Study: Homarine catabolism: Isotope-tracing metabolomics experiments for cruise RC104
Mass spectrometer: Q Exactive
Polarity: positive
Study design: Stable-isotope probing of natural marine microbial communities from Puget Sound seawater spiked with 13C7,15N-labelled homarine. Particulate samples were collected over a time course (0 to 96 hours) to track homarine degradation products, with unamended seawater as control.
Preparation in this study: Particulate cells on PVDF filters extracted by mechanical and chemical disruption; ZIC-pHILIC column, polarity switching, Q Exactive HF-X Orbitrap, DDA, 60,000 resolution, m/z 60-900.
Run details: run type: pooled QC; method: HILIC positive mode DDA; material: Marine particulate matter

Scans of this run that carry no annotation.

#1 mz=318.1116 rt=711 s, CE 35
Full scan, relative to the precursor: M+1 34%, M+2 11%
313.1061 999
295.0955 779
290.0902 725
248.0435 419
254.0327 211
318.1123 184
270.0641 177
272.0793 175
288.0745 153
272.0436 133
230.0329 127
268.0484 111
219.0171 72
201.0064 69

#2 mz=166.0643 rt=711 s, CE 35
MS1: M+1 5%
143.0300 999
100.0247 813
102.0222 697
120.0325 496
118.0350 392
120.0142 317
161.0406 283
82.0143 205
84.0118 135
138.0246 95
102.0039 89
125.0196 64
125.0380 47

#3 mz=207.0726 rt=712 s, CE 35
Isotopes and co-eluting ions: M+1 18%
143.0302 999
100.0246 236
161.0408 230
166.0461 179
118.0350 97
120.0140 76
198.9711 76
138.0245 70

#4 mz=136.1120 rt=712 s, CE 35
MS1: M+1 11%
136.1120 999
121.0886 19

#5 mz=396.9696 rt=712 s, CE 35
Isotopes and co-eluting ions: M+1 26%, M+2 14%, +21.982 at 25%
192.9894 999
234.0161 925
216.0053 898
210.9996 604
378.9639 356
354.0922 285
329.9066 276
326.8856 264
74.0392 248
298.9108 243
347.9101 233
191.8618 232
204.8131 230

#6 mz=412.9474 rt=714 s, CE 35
217.9561 999
252.9778 973
275.9934 363
63.9857 238
166.1984 229
221.0857 221
175.8292 219
323.7377 215
411.0182 215
395.1761 214
70.9501 211
94.8967 203
54.0487 167

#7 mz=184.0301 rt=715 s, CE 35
137.9979 999
119.9878 377
156.0077 375
161.0137 291
179.0236 222
155.0068 146
136.9963 112
161.0407 110
143.0035 105
117.0510 76
135.0616 63
118.0353 59
136.0455 48
143.0302 45

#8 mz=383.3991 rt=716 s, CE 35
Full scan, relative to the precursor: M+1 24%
266.9574 999
290.9242 447
193.1336 440
289.9718 440
308.9351 386
248.9460 383
82.9180 337
226.9576 317
75.0338 316
282.0406 300
56.9179 281
154.8333 276
61.8856 233

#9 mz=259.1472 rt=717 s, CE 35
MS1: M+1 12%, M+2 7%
235.9919 999
212.9760 999
218.7774 245
97.0289 99
236.7898 67
194.9660 62
194.9501 59
206.2018 59
121.8339 57

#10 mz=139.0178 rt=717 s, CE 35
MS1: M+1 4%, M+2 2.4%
56.9656 999
97.9919 138
116.0021 84
80.9615 70

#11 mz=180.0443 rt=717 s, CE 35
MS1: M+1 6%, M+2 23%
153.0094 999
134.9989 917
176.0254 545
158.0149 357
116.9886 57

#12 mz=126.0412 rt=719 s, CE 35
102.0222 999
103.0256 923
120.0327 859
121.0149 619
121.0358 586
101.0253 573
119.0359 498
84.9276 243
103.0195 218
85.0515 155
120.0143 149
102.9379 141

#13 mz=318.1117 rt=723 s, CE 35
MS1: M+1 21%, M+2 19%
313.1062 999
290.0903 777
295.0957 753
248.0435 463
254.0330 291
272.0797 226
318.1118 226
270.0639 207
272.0432 175
288.0753 170
230.0327 122
219.0169 113
268.0481 93
201.0066 78

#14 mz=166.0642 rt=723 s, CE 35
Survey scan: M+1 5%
143.0301 999
100.0247 777
102.0223 717
120.0326 483
118.0351 436
120.0143 315
161.0406 280
82.0143 179
84.0119 102
125.0379 76
138.0247 66
125.0198 43
138.0428 43
161.0587 41

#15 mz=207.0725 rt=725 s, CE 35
143.0302 999
100.0248 369
161.0411 340
118.0350 184
184.0442 151
198.9712 113
120.0144 92
65.9147 85
95.8974 79
57.0391 75

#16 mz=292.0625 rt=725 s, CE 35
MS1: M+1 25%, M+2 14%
264.0413 999
246.0307 659
269.0466 396
287.0571 382
269.0138 205
228.0201 127
292.0625 67
202.0409 47

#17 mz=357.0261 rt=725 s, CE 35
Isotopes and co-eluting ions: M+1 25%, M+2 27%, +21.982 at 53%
289.9942 999
264.0410 909
304.9034 819
246.0311 767
311.0560 457
287.0575 388
333.9842 381
286.8935 359
325.0008 336
226.9487 328
351.8697 286
108.8554 282
349.4052 275
225.1617 267

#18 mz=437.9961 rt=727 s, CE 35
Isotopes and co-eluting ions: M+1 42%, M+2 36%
415.0518 999
218.1982 882
274.9595 273
397.0416 258
239.1484 235
271.9191 218
175.8972 197
231.0958 181
143.8529 174
78.9779 173
231.7878 170
189.9552 168
54.9696 148

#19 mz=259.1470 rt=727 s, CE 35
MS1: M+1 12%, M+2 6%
212.9760 999
235.9920 912
151.0058 411
63.0270 191
217.1588 156
184.0846 117
72.9479 73
139.0562 73
72.9364 69
202.9669 68

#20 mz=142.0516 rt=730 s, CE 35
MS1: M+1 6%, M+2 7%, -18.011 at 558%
136.9963 999
137.0020 379
118.9913 235
119.0359 200
118.9675 131
62.0120 114
104.9818 108

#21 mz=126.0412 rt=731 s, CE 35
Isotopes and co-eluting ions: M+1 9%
102.0223 999
103.0256 792
121.0359 673
120.0326 629
101.0255 578
121.0149 515
119.0360 442
84.9276 215
103.0194 147
109.0763 145
84.0119 138
121.0316 110
84.1137 92
121.0300 88

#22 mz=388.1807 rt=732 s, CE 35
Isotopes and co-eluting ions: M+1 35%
224.7833 999
73.0245 671
174.1267 643
122.0252 634
181.0645 584
250.9351 566

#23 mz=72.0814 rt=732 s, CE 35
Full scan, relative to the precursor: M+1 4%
72.0814 999
55.0550 148
57.0580 55

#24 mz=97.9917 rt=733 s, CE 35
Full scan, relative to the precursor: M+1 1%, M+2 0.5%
56.9655 999

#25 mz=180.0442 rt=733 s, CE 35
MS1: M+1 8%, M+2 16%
153.0094 999
134.9989 910
176.0254 519
158.0148 349
116.9885 54

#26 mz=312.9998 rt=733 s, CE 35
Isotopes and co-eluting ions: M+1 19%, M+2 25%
176.0254 999
91.0548 920
158.0149 768
149.0233 498
199.0416 454
134.9989 406
153.0092 381
267.0244 319
181.0307 242
289.9403 178
286.9068 151
193.1333 151
226.9300 136
285.0341 120

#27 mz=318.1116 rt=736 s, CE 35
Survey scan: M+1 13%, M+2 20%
313.1064 999
295.0959 758
290.0904 755
248.0437 447
254.0332 262
272.0797 232
318.1121 224
270.0643 207
288.0746 180
230.0325 147
272.0444 133
268.0489 123
219.0169 106
201.0071 80

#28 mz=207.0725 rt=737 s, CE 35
143.0301 999
100.0249 342
118.0353 265
161.0409 252
166.0462 208
78.8929 105
86.9660 102
196.8491 101
159.0758 100
120.0149 98
184.0439 94
127.0788 89
112.0727 87
74.0987 86

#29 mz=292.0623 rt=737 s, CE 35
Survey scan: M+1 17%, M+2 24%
264.0413 999
246.0307 765
287.0571 453
269.0465 368
269.0134 234
228.0200 135
202.0410 65
292.0628 51
218.7673 46

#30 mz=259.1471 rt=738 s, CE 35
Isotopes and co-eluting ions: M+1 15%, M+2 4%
212.9759 999
235.9922 979
215.0512 786
151.0059 505
63.0270 241
212.9642 155
231.1745 138
217.1588 136
215.0387 113
209.9674 102
244.1064 101
184.0843 89
61.9567 81
184.9731 79
